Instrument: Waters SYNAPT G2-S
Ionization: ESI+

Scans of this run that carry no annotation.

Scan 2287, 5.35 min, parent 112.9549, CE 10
strong (>30%): 101.1758 70.4129 62.4009 59.9296 58.1693

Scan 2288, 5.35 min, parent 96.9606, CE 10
strong (>30%): 71.7783 68.3535 62.5474 61.8000 51.0250

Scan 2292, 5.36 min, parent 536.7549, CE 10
strong (>30%): 536.7505
medium (5-30%): 514.0851 512.4057 457.2064 423.0746 345.0510 302.0917 276.0732 189.9960 78.8839

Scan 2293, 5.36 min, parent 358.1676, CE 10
strong (>30%): 339.1938 246.1086 223.9404 215.0105 206.9206 204.9980 203.9996 199.0235 189.0076

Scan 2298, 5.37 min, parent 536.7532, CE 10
strong (>30%): 536.7533 497.9503 487.9838 416.3401 345.1567 332.1191
medium (5-30%): 376.1268 161.1274 154.9571 145.0994

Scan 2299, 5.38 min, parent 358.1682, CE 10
strong (>30%): 319.8453 263.0600 248.0470 243.0328 201.0071 158.9957 155.0020 114.0216 94.1090

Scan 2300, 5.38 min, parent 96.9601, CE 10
strong (>30%): 93.8801 87.2350 63.2048

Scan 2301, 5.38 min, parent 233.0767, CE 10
strong (>30%): 233.0753 199.7889 191.9383 169.9177 166.0427 132.9050 132.8999 86.9389

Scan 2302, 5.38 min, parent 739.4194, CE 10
strong (>30%): 739.4236 255.2100
medium (5-30%): 688.6208 608.3994 435.2714 415.7980 409.3114 279.1537 256.2180 110.8591

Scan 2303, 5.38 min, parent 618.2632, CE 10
strong (>30%): 618.2665 599.3472 595.7615 538.7562 494.7498 317.6695 315.2299 261.0258 149.0961 148.0469

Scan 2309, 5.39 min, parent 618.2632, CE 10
strong (>30%): 618.2650 584.7428 552.7465 552.2531 552.2380 448.2016 393.0605 261.0258
medium (5-30%): 599.3504 465.1821

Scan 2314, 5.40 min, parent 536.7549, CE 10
strong (>30%): 536.7480 161.8035 153.9690
medium (5-30%): 458.2008 439.2670 398.9822 188.1511 174.1365 126.1276 108.9126

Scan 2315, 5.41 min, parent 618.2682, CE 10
strong (>30%): 618.2687 126.9688
medium (5-30%): 594.2575 554.2533 553.2548 430.2332 405.9885 381.0382 360.6788 201.0090

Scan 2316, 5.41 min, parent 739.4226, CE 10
strong (>30%): 739.4246 739.4146 418.0932 255.2096
medium (5-30%): 711.8203 575.3790 511.0705 452.0575 214.1647 187.1483

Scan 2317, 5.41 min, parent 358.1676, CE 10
strong (>30%): 316.2344 242.0542 201.0044 179.1425 174.9667 158.8720 132.0697 98.9774 82.0633 79.0487

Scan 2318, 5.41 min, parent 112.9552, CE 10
strong (>30%): 89.4582 68.9356 64.0063 59.4655

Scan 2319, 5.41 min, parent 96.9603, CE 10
strong (>30%): 91.9834 69.4081

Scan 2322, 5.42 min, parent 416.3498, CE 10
strong (>30%): 416.3493
medium (5-30%): 399.3494 399.3362 398.3289 325.0469 273.2169 233.0455 173.1281 162.1381 161.1315

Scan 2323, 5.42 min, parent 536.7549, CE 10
strong (>30%): 536.7505
medium (5-30%): 513.5344 501.8911 468.9366 307.6705 294.8985 189.9781 128.9846 84.0819

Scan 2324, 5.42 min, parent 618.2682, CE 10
strong (>30%): 583.5521 552.2347 537.1064 321.1679
medium (5-30%): 618.2610 602.2219 348.7288 222.0350 189.1625 80.9924

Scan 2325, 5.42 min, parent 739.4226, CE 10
strong (>30%): 739.4245
medium (5-30%): 700.6461 623.1342 610.3209 579.3900 471.9263 412.4965 355.0728 256.2116 255.2046

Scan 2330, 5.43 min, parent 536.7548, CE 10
strong (>30%): 536.7505 439.0297 345.0494 289.2093 251.7217
medium (5-30%): 409.7133 382.3854 258.0368 153.0839 104.0464

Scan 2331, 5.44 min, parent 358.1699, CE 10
strong (>30%): 263.0579 201.1662
medium (5-30%): 345.0454 340.1229 319.9578 184.0635 172.1481 77.1026

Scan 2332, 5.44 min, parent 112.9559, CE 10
strong (>30%): 105.8543 72.3481 60.7901

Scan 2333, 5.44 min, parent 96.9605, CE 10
strong (>30%): 78.0379 76.1050 66.7700

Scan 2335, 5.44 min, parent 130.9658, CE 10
strong (>30%): 102.6365 83.3158 68.4739 55.8840

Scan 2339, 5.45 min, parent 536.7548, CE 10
strong (>30%): 536.7509 127.0390
medium (5-30%): 429.8482 425.3408 416.3409 375.1602 366.1239 309.0335 303.7613 85.0260

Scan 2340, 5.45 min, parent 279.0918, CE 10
strong (>30%): 279.0893 201.0427 123.0060
medium (5-30%): 238.9583 197.9037 154.0771 151.9198 116.0603 113.0125 99.9640

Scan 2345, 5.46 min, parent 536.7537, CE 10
strong (>30%): 536.7556 309.3055
medium (5-30%): 494.6857 453.0015 450.5217 434.1359 261.0604 256.2145 241.0706 55.0835

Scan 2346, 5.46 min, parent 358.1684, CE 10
strong (>30%): 148.1524 123.1101
medium (5-30%): 339.1536
weak (<5%): 332.0248 263.0558 245.1030 205.0277

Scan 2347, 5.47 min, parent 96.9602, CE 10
strong (>30%): 71.1394 65.9869 65.3844 60.4994 51.3327

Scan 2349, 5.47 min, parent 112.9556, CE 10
strong (>30%): 105.4227 80.3249 74.5024

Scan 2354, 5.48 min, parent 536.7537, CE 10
strong (>30%): 536.7505 139.9016
medium (5-30%): 534.2368 491.3595 397.3122 346.9033 296.1139 178.2130

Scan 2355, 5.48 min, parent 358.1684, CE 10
strong (>30%): 329.0831 282.0164 263.0582 211.7716 201.0066 197.8587 194.8593 158.9957 152.9828 81.0312

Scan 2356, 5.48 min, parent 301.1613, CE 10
strong (>30%): 301.1583
medium (5-30%): 256.1551 203.8623 191.1427
weak (<5%): 255.1589 70.9404

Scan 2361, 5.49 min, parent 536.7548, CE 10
strong (>30%): 536.7527 530.7695 511.7444 423.0694 361.1618 292.0769
medium (5-30%): 528.7604 508.2958 439.0706 382.3361

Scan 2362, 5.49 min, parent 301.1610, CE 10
strong (>30%): 301.1612 98.1026
medium (5-30%): 294.2650 255.1575 201.8810 197.1189 138.1456 125.0944 70.9226 68.9700

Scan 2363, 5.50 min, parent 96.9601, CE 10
strong (>30%): 71.2021 68.6021 66.4008 59.1673

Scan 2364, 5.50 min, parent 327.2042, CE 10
strong (>30%): 327.2065
medium (5-30%): 270.1309 235.8334 221.8899 188.9366 155.1395 106.9789 81.8959 73.9361

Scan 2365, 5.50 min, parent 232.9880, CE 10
strong (>30%): 141.9324 109.0051
medium (5-30%): 230.8460 208.7710 190.9331 170.9964 150.9142 143.0507 90.9942 63.0014

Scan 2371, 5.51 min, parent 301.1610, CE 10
strong (>30%): 301.1619
medium (5-30%): 277.2234 255.1539 216.8599 170.2181 168.0184 147.0807 114.9362 111.8666 72.9930

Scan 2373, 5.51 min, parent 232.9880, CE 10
strong (>30%): 191.1425 172.9922 170.9972 170.9917 165.9188 152.9825 109.0022 90.9979 90.9933
medium (5-30%): 135.0205

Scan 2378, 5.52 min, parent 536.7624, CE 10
strong (>30%): 536.7640
medium (5-30%): 528.7656 528.2632 527.7617 489.9577 472.1944 365.2603 257.8416 163.1243 100.0745

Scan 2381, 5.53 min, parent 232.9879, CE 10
strong (>30%): 232.9841 170.9978 170.9916 150.9140 149.0598 135.0200 132.9018 120.9512 109.0068 109.0030

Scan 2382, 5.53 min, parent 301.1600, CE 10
strong (>30%): 301.1634 266.9622 243.0685 214.9022 192.1656 175.1074 129.9010 128.8721 107.0830 99.9981

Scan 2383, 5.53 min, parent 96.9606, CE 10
strong (>30%): 90.5363 77.2745 75.2562 74.7065 70.8678 61.5801 50.7067

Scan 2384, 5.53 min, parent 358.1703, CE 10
strong (>30%): 341.1756 336.8554 316.9408 294.7454 289.3419 279.8480 224.9177 189.1174 153.9904 97.0275

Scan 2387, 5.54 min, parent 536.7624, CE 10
strong (>30%): 536.7632 529.2684 448.7508 362.7278
medium (5-30%): 527.7589 519.7545 503.1037 453.1700 210.8771 108.0963

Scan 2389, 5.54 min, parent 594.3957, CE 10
strong (>30%): 594.4001 508.7218 255.2175 162.1249
medium (5-30%): 577.3748 497.7046 382.8321 273.2162 203.8965 175.0827

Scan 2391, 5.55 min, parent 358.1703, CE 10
strong (>30%): 317.9981 307.2667 258.8622 250.9949 205.0919 203.2233 167.8007 164.7962 83.9032 70.9825

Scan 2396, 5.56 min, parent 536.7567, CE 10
strong (>30%): 430.9980 429.0267 407.1616 336.2711 317.0794 273.2121 222.8913 173.0504 97.0294 62.0734

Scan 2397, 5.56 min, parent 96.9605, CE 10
strong (>30%): 67.8937 67.4707 66.0311

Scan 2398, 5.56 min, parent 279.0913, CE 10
strong (>30%): 279.0891 255.9095
medium (5-30%): 243.1250 201.0481 201.0420 195.9125 172.8600 155.8459 112.1442 67.0984

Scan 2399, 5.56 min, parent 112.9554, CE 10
strong (>30%): 109.2969 82.1437 74.3113 67.5778 66.1944 60.6542 55.9336

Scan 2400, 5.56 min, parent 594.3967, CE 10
strong (>30%): 594.3960 186.0108
medium (5-30%): 575.1443 522.9910 463.8333 449.7310 363.1898 289.1361 147.1158 82.0518

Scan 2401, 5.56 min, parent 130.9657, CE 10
strong (>30%): 125.2582 116.3011 98.9637 75.6378 74.6527 68.2597 60.9464 56.9081

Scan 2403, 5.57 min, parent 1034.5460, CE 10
strong (>30%): 1034.5367
medium (5-30%): 978.7430 919.0520 871.7408 836.1976 755.8979
weak (<5%): 912.9467 642.5684 555.9329 273.2129

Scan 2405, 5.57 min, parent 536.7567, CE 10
strong (>30%): 493.7924 245.7601
medium (5-30%): 536.7500 519.2491 430.9225 391.0947 343.9439 255.2074 144.8954 121.0367

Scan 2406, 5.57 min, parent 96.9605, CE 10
strong (>30%): 82.1845 79.6085 78.0834 71.0712 64.6953 50.3270

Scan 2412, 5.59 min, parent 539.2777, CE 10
strong (>30%): 539.2789
weak (<5%): 477.7856 469.4058 463.0711 378.2302 370.3116 344.9443 337.0161 328.2083 203.8910

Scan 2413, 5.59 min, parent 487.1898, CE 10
strong (>30%): 487.1903
weak (<5%): 373.7592 265.0417 158.9928 140.9827 102.0191 98.9723 90.8724 74.8906 62.0260

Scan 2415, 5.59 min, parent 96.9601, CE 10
strong (>30%): 86.4351 82.5936 82.1410 67.0030 64.2774

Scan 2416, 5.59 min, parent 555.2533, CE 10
strong (>30%): 555.2505
medium (5-30%): 536.2402 517.3697 401.7419 390.6711 378.8785 363.0581 316.1718 275.2308 217.9299

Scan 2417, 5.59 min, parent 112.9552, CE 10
strong (>30%): 86.1410 65.0032 55.8563

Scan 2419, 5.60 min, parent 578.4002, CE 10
strong (>30%): 578.3983
medium (5-30%): 573.2188 161.1357
weak (<5%): 560.4206 477.2930 398.3541 338.8423 296.2441 198.1348 159.1133

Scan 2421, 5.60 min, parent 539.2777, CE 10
strong (>30%): 539.2783
medium (5-30%): 449.5241
weak (<5%): 499.7415 407.1644 403.0001 393.1492 377.7950 198.9835 119.0059 58.9305

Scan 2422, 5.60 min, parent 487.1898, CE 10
strong (>30%): 487.1917
weak (<5%): 448.9442 272.7895 235.0988 231.0154 215.2508 184.1231 169.1223 105.9101 67.9970

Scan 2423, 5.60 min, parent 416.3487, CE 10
strong (>30%): 416.3426 247.1750
medium (5-30%): 398.3376 384.2975 273.2169 255.2074 199.1502 197.2391 107.0535 90.1124

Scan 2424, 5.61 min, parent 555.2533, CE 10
strong (>30%): 555.2536
medium (5-30%): 475.5269 470.9812 458.3599 419.4959 270.8799 255.2051 231.2208 173.0654 89.8700

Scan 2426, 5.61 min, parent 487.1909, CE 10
strong (>30%): 487.1908 165.0784
weak (<5%): 473.7315 458.2960 425.7866 381.0208 314.0746 300.1645 282.0897 99.9684

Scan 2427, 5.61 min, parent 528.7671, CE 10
strong (>30%): 528.7700
medium (5-30%): 462.7466
weak (<5%): 519.7624 494.3138 471.2238 454.2422 408.4406 398.3353 280.8748 161.1315

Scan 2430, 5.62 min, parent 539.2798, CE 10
strong (>30%): 539.2768 287.7966 159.1032
medium (5-30%): 287.8659
weak (<5%): 478.5386 287.8203 268.8383

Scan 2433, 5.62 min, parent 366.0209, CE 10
strong (>30%): 279.8626 245.9787 234.9868 215.9703 199.9769 198.9631 191.2090 176.1291 126.9479 113.9399

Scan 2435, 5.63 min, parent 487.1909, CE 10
strong (>30%): 487.1890
medium (5-30%): 423.1685 391.4014 380.8235 231.0184 224.7550
weak (<5%): 433.2234 417.9742 395.7465 178.9056

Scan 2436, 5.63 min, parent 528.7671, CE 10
strong (>30%): 528.7673
medium (5-30%): 457.2011 137.0229
weak (<5%): 469.0145 453.7476 447.7352 383.3382 368.1095 357.6803 163.0630

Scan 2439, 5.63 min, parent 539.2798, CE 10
strong (>30%): 539.2758
medium (5-30%): 529.9370 509.3402 508.7737 460.3521 330.1234 321.2177 256.8755 223.9142 53.0202

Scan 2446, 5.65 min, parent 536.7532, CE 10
strong (>30%): 536.7605 427.3478 418.7681
medium (5-30%): 466.8456 422.8380 410.9613 377.2256 205.8890 187.0621 131.1487

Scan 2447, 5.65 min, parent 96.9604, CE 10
strong (>30%): 94.0450 76.3751 70.3435 64.2895 61.3095 55.9412 54.0098

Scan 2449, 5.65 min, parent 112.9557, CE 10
strong (>30%): 111.1151 80.1021 74.0457 66.0976

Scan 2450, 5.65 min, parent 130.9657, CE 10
strong (>30%): 102.1234 98.9619 89.9384
medium (5-30%): 110.0564

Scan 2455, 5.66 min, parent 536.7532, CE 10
strong (>30%): 536.7558 402.1754 238.8321
medium (5-30%): 453.0015 436.8934 424.4189 323.9660 299.8586 241.0865 65.9117

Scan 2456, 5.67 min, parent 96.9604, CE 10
strong (>30%): 94.6951 80.8091 76.4837 59.2825 56.8076

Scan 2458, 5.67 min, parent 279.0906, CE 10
strong (>30%): 279.0916 249.1108 243.1443 201.0496 176.0767 173.1945 173.1354 145.0575 127.9474 89.0588

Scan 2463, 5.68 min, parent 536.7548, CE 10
strong (>30%): 532.2696 515.6594 508.4363 407.8404 405.2508 216.8828 161.1290 160.0525 107.9508 65.0508

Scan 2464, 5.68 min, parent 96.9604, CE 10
strong (>30%): 88.9267 79.2182 74.3226 66.7950 64.5125 63.5743 63.3175

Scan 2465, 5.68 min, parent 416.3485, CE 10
strong (>30%): 416.3456
medium (5-30%): 410.0851 273.8560 248.8280 205.9928 203.9863 202.1688 161.1331 159.9809 89.0223

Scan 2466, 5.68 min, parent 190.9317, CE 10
strong (>30%): 173.1790 128.2551 127.4236 125.6299 121.5006 117.0576 98.0256 84.3923 74.7074 54.4459

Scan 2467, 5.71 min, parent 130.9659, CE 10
strong (>30%): 115.0519 109.1200 98.9622 67.0310

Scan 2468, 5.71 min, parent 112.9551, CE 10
strong (>30%): 104.1107 67.9012 62.0510 58.9807

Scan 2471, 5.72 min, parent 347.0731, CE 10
strong (>30%): 345.0590 333.0533 272.9881 266.8376 266.8285 238.1078 222.2777 214.1007 184.8829 151.9121

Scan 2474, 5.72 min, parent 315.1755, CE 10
strong (>30%): 315.1778
medium (5-30%): 275.1375 243.0191 242.1047 234.8846 230.8889 199.9310 175.1254 159.0316
weak (<5%): 169.9216

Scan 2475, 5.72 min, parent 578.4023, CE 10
strong (>30%): 578.3976
medium (5-30%): 569.1091 561.3990 465.0343 462.4012 383.4263 330.1219 313.1780 203.1299 162.1332

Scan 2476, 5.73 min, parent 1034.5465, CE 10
strong (>30%): 1034.5396
medium (5-30%): 964.8102 953.1177 939.3167 908.6204 647.0512 499.0206 438.4961 242.7667 229.9835

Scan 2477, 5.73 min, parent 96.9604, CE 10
strong (>30%): 84.4958 72.4023 68.5608

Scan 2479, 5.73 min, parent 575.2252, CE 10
strong (>30%): 575.2247 481.6804 472.4181 464.2382 448.2184 329.1163
medium (5-30%): 470.3685 420.9692 352.8442 161.1357

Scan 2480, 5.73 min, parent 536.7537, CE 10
strong (>30%): 519.2454 477.7083 464.3468 344.9538 344.9252 335.2375 307.0919 120.9713 93.1227 64.9306

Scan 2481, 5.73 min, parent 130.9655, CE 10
strong (>30%): 111.0495 81.9589 77.7619 75.1018 74.1540 69.6743 67.6192 64.5635 63.1106

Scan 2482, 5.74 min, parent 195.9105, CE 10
strong (>30%): 157.1032 143.0899 96.9602
medium (5-30%): 107.9282 82.9312

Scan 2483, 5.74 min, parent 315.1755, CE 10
strong (>30%): 315.1751
medium (5-30%): 186.9957 124.9899
weak (<5%): 263.8966 257.8542 225.8566 192.9294 84.9998 84.9585

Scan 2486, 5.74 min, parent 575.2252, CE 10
strong (>30%): 575.2280
medium (5-30%): 567.9626 535.2407 491.3070 466.8702 329.1262 285.2192 273.2229 131.0821 126.1278

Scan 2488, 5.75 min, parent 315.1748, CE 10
strong (>30%): 315.1786 128.9614
medium (5-30%): 315.1714
weak (<5%): 129.0075

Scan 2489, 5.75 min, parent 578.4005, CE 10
strong (>30%): 578.3972
medium (5-30%): 496.1623 484.6936 338.9857 273.1128 255.2167 255.2080 253.9282 200.7871 163.1487

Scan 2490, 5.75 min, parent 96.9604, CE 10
strong (>30%): 77.7544 73.2114

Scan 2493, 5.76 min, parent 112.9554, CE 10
strong (>30%): 104.2346 99.2789 95.0576 83.8749 77.4330 71.9194 51.3531

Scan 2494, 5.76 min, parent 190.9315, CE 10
strong (>30%): 155.6229 104.4265 77.3154 71.9398 69.9390 60.1099 57.8114

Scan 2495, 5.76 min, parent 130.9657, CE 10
strong (>30%): 123.5141
medium (5-30%): 87.1652 67.9790 51.8617 51.6589 50.5481

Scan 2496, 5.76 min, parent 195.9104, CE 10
strong (>30%): 168.8244
medium (5-30%): 112.0044 70.9110 50.9483

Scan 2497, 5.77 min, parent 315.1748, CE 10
strong (>30%): 315.1746 252.0616 247.8567 232.8901 144.9785 82.0637 63.0847

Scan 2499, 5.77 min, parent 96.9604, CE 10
strong (>30%): 95.0687 86.5175 77.5637 75.3479 70.8963 58.8718 50.2913

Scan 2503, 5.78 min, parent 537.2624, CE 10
strong (>30%): 537.2647
medium (5-30%): 514.2073 507.2520
weak (<5%): 509.2485 438.1767 432.9573 407.1659 401.9738 357.1230 351.1127

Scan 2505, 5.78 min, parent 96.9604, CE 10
strong (>30%): 73.7190 68.2514 63.8510

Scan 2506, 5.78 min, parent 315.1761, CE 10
strong (>30%): 315.1729 141.1803
medium (5-30%): 315.1778 227.0579 188.8922
weak (<5%): 173.0302

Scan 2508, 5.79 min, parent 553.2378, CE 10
strong (>30%): 553.2344
medium (5-30%): 524.2084 523.2371 509.2050 469.1727 445.7136 216.1425 75.8946 55.0231
weak (<5%): 65.0544

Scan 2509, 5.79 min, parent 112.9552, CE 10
strong (>30%): 107.2779 89.1722 71.3633 68.4593 64.1759 60.8560

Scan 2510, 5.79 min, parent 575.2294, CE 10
strong (>30%): 575.2216 532.8116 442.4583 329.1229 327.1850 285.2639 269.0936 255.2062
medium (5-30%): 476.0464 377.6867

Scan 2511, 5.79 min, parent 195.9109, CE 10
strong (>30%): 163.0344
medium (5-30%): 96.9607
weak (<5%): 163.0864 111.9711 72.9345

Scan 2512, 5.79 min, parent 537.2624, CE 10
strong (>30%): 537.2627 507.2520
medium (5-30%): 377.1353
weak (<5%): 437.1736 412.8949 378.1446 378.1315 345.2028 307.0588 261.0258

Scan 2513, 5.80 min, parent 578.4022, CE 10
strong (>30%): 578.4048
medium (5-30%): 275.2604 270.8651 255.2098
weak (<5%): 275.9703 256.2118 203.1823 200.1469 196.8080 148.1174
